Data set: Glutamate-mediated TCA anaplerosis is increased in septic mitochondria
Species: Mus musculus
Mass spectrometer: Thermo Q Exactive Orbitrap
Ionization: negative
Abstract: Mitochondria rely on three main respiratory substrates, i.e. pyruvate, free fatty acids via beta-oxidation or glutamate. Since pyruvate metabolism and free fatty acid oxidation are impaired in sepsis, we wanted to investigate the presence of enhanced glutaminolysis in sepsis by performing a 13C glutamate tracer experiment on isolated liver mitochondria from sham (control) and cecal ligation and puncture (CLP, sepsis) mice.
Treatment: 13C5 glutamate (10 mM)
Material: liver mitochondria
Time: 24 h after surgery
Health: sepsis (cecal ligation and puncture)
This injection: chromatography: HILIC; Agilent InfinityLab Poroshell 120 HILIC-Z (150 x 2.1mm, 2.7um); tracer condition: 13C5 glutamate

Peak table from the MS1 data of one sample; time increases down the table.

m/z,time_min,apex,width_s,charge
344.281,30.72,2.6e5,7,-
557.291,30.73,7.3e5,5,1
409.317,30.73,2.1e5,20,-
569.481,30.74,4.0e6,6,1
125.097,30.74,3.1e6,8,1
347.245,30.74,7.9e5,8,1
323.201,30.74,4.4e5,6,-
143.108,30.74,4.3e5,9,-
203.130,30.75,9.7e5,8,1
546.286,30.75,4.5e5,6,1
281.259,30.77,7.7e5,16,1
343.229,30.77,4.0e5,10,1
291.198,30.77,3.2e5,8,-
483.275,30.77,3.0e5,5,1
335.258,30.77,2.8e5,20,-
398.285,30.78,2.8e5,23,-
337.287,30.79,2.6e5,8,-
397.309,30.79,2.2e5,8,1
269.213,30.80,3.2e6,6,1
281.260,30.80,5.1e5,5,-
533.290,30.82,1.1e6,6,-
450.361,30.82,3.7e5,23,-
327.255,30.82,2.6e5,7,-
297.244,30.83,3.0e6,13,1
408.313,30.83,8.4e5,21,-
357.313,30.83,2.5e5,16,1
550.461,30.83,2.2e5,7,1
413.376,30.84,3.0e6,7,1
457.403,30.84,1.3e6,14,1
337.206,30.84,1.2e6,5,1
362.238,30.84,6.7e5,4,1
534.294,30.84,3.1e5,6,-
571.291,30.86,2.9e6,5,1
379.248,30.86,2.0e5,18,-
205.160,30.87,5.0e6,16,-
371.293,30.87,2.4e5,8,-
570.286,30.87,2.1e5,6,-
301.161,30.88,6.5e5,6,1
319.229,30.88,4.1e5,8,1
597.306,30.89,6.1e5,5,1
621.306,30.89,3.9e5,5,1
337.312,30.92,1.7e6,30,1
249.187,30.92,1.5e6,6,1
557.291,30.94,8.3e5,6,1
496.270,30.95,1.3e6,6,1
487.414,30.95,2.3e5,8,-
522.286,30.96,4.4e5,6,1
563.355,30.96,2.5e5,8,1
332.272,30.96,2.2e5,17,-
299.260,30.98,1.8e6,12,1
386.238,30.98,4.9e5,5,1
500.409,30.98,2.1e5,7,-
299.235,30.99,1.7e6,6,1
355.265,30.99,6.8e5,11,-
440.388,30.99,2.9e5,8,1
702.514,30.99,2.8e5,6,1
646.190,30.99,2.7e5,12,1
483.275,31.00,2.3e6,5,1
415.356,31.00,1.9e6,10,1
213.187,31.00,1.3e6,9,1
434.239,31.00,1.1e6,5,1
674.184,31.00,6.2e5,11,1
150.002,31.00,6.0e5,7,-
421.205,31.00,5.4e5,8,1
413.376,31.02,2.3e6,13,1
240.234,31.02,6.8e5,6,1
428.282,31.03,4.0e5,6,1
272.224,31.03,4.0e5,6,-
339.190,31.04,3.4e5,8,-
591.293,31.05,2.9e5,6,-
283.240,31.05,2.5e5,10,-
461.154,31.06,2.2e5,7,-
335.246,31.07,2.5e6,6,1
381.233,31.07,8.2e5,5,1
441.266,31.07,3.5e5,6,1
401.133,31.08,5.0e5,7,1
468.285,31.08,2.6e5,6,1
647.322,31.08,2.4e5,5,1
236.178,31.08,2.3e5,5,-
455.330,31.09,2.4e6,7,1
142.124,31.10,3.5e5,9,-
599.361,31.12,6.1e5,5,1
309.281,31.13,4.8e6,8,-
205.161,31.13,3.0e6,47,-
597.306,31.13,1.7e6,5,1
554.529,31.13,2.8e5,11,1
388.254,31.13,7.7e5,5,1
443.387,31.13,2.0e5,10,1
323.170,31.15,3.4e5,8,1
572.302,31.15,3.4e5,6,1
345.245,31.16,1.3e6,6,1
425.259,31.20,3.2e5,5,1
415.308,31.22,3.5e6,13,1
213.187,31.22,2.8e6,7,1
269.250,31.22,1.6e6,20,1
269.261,31.22,9.8e5,9,1
428.351,31.22,6.9e5,7,1
559.306,31.22,5.6e5,5,1
368.330,31.22,5.2e5,8,1
367.233,31.22,3.2e5,14,-
